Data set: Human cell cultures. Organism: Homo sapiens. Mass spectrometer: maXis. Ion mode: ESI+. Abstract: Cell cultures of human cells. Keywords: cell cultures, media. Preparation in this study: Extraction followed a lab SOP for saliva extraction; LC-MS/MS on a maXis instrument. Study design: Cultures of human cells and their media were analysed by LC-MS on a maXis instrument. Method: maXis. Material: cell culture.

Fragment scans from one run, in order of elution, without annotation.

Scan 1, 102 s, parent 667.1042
623.077  8
623.029  16
622.025  100
613.909  9
557.524  7
540.995  7
539.986  5
535.108  10
524.264  6
478.997  5
455.995  10
435.914  6
410.934  9
395.969  4
371.872  10
321.135  7
307.063  11
289.942  14
288.074  7
262.881  6
257.932  8
241.077  7

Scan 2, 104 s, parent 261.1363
259.249  28
245.124  22
244.028  34
203.002  16
202.044  34
192.885  41
183.152  44
176.044  64
169.084  61
164.913  13
144.037  49
140.040  68
128.949  100

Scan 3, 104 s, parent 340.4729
333.023  23
326.007  27
285.283  26
221.124  56
203.149  6
190.048  42
176.097  41
163.060  32
160.040  100
121.103  26
100.083  30

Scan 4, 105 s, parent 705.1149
702.016  20
644.002  12
614.302  15
551.053  32
494.898  20
464.138  15
435.919  13
389.329  5
317.078  18
84.082  100

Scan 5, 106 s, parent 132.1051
132.103  100
113.960  16
103.058  9
87.100  9
86.098  42

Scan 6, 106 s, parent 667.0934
649.540  6
640.873  6
624.023  11
623.032  6
622.030  100
540.015  10
519.923  11
501.964  8
496.056  12
457.937  11
390.040  12
380.056  6
331.958  16
309.950  13
287.951  11
274.941  6
268.984  10
263.141  9
254.915  15
247.933  24
227.932  17

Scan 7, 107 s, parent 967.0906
923.985  14
923.016  36
922.891  11
922.018  100
867.904  26
850.244  19
843.896  22
790.008  17
726.747  21
721.867  20
677.968  12
664.914  19
657.960  15
567.900  24
564.964  13
556.084  23
543.922  21
477.577  28
458.739  10
378.010  12
364.826  14
345.921  22

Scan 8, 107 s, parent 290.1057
290.106  100
244.093  12
223.875  9
183.001  11
181.132  20
176.089  14
172.937  3
165.052  12
126.057  12
86.064  21

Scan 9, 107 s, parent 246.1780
234.062  68
219.056  25
211.092  44
195.055  38
187.109  58
158.011  75
155.066  68
133.027  100
130.976  46
120.081  22
112.970  48
85.029  39

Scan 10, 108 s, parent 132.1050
132.105  100
130.084  3
113.962  6
86.099  39
76.028  9

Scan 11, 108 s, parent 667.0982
623.375  5
623.031  10
622.025  100
570.052  11
559.086  7
544.032  5
539.996  19
495.070  14
476.004  11
441.027  10
428.814  11
308.110  10
303.966  17
267.934  14
263.158  14
258.999  14
254.928  15
186.005  5
142.937  18

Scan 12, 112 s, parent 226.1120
209.106  22
204.020  17
202.067  19
191.028  34
180.107  100
170.119  3
170.083  20
168.082  32
159.970  12
149.127  20
117.959  19
111.970  10
97.969  23

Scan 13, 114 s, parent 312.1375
302.133  12
295.092  18
275.257  12
263.787  8
263.149  30
246.129  16
228.097  12
221.132  10
218.061  14
200.088  17
194.159  8
179.100  13
176.089  24
175.092  10
175.016  11
160.043  100
158.092  13
145.072  17
130.056  18
123.086  13
100.037  13
99.118  15

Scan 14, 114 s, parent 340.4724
336.121  5
302.125  9
263.145  29
248.052  5
246.119  6
230.049  12
228.108  10
190.056  9
186.088  6
178.100  5
177.099  7
176.093  84
162.040  6
161.042  9
160.074  5
160.043  100
158.027  4
140.073  5
132.014  8
114.038  7
104.074  4
86.064  5

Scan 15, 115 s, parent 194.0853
130.965  27
91.054  78
76.043  100

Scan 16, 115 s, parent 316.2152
316.214  100
314.216  4
293.908  17
281.151  23
265.142  20
257.151  19
246.127  8
217.120  19
216.116  40
204.102  19
182.053  10
176.099  18
167.095  15
159.068  41
147.118  13
142.938  24

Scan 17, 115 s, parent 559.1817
551.943  17
511.202  60
510.686  39
510.191  100
501.702  12
499.120  14
448.196  14
438.213  26
435.816  11
430.694  26
424.141  13
346.245  16
302.124  19
296.876  13
263.150  33
258.098  12
229.092  14
221.123  21
177.104  14
170.909  14
159.084  14
111.041  14

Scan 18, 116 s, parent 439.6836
439.684  10
437.426  13
431.177  12
430.671  52
396.187  19
392.152  10
391.074  13
376.154  12
365.154  11
360.147  13
295.093  79
248.113  10
247.100  43
221.127  34
218.049  14
204.102  30
173.105  11
162.077  100
144.064  26
126.062  10
109.030  11
85.054  10

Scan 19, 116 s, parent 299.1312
299.134  33
293.183  12
283.152  11
263.140  10
263.090  12
246.115  14
241.009  11
230.997  11
229.986  14
220.072  4
217.096  12
204.103  35
186.089  53
180.080  15
179.113  16
176.075  11
164.038  12
161.047  38
160.042  100
142.030  14
130.093  26
92.061  21

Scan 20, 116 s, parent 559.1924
557.319  21
511.727  27
511.199  52
510.709  80
510.188  100
450.678  20
448.189  29
423.140  36
421.194  21
362.105  25
344.015  30
310.848  23
298.112  23
290.092  20
263.147  85
262.885  18
246.130  37
236.075  20
229.096  26
212.043  29
176.092  56
160.048  29

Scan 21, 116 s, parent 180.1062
180.104  100
162.092  7
125.053  4
91.058  17

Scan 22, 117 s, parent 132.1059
132.102  100
123.084  15
113.963  19
86.098  48

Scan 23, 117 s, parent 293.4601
275.261  17
249.000  16
248.002  12
247.109  41
246.124  15
221.125  43
217.065  20
205.076  15
177.084  15
177.069  21
175.036  12
169.018  13
162.080  100
160.043  22
154.097  16
116.023  13
101.027  19
99.045  68
97.050  17
96.045  16
91.057  17
84.050  17

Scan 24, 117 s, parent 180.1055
180.102  100
162.086  6
105.035  6
91.057  19

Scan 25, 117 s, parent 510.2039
510.197  100
439.209  11
438.204  16
432.186  12
430.671  22
423.151  20
405.137  11
292.133  17
289.086  11
289.041  12
286.114  17
263.148  60
245.145  13
221.124  18
220.118  11
204.102  22
203.123  11
186.086  30
186.028  14
176.092  53
170.049  10
127.040  10

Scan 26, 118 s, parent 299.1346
299.136  38
292.135  17
283.270  10
281.220  14
263.157  23
246.127  11
245.033  12
244.090  8
229.094  10
200.067  8
177.117  14
161.052  11
160.043  100
149.075  3
128.078  8

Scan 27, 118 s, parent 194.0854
194.086  41
179.133  17
176.070  13
149.097  14
148.077  15
148.026  14
91.058  72
76.042  100

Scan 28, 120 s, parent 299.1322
287.116  9
283.175  12
269.078  6
268.115  13
264.146  16
263.149  68
246.117  46
221.124  11
220.112  27
217.059  7
186.087  17
179.961  9
177.108  12
176.082  9
161.043  7
160.044  100
133.094  9
124.987  7
123.061  7
116.040  7
114.038  8
91.055  7

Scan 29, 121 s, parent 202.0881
202.086  100
186.124  35
184.138  34
168.989  10
167.951  5
124.041  28

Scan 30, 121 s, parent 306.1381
288.903  31
263.155  90
251.162  36
244.066  43
217.061  34
177.109  41
176.070  30
167.104  100
149.092  43
98.063  26
97.066  12
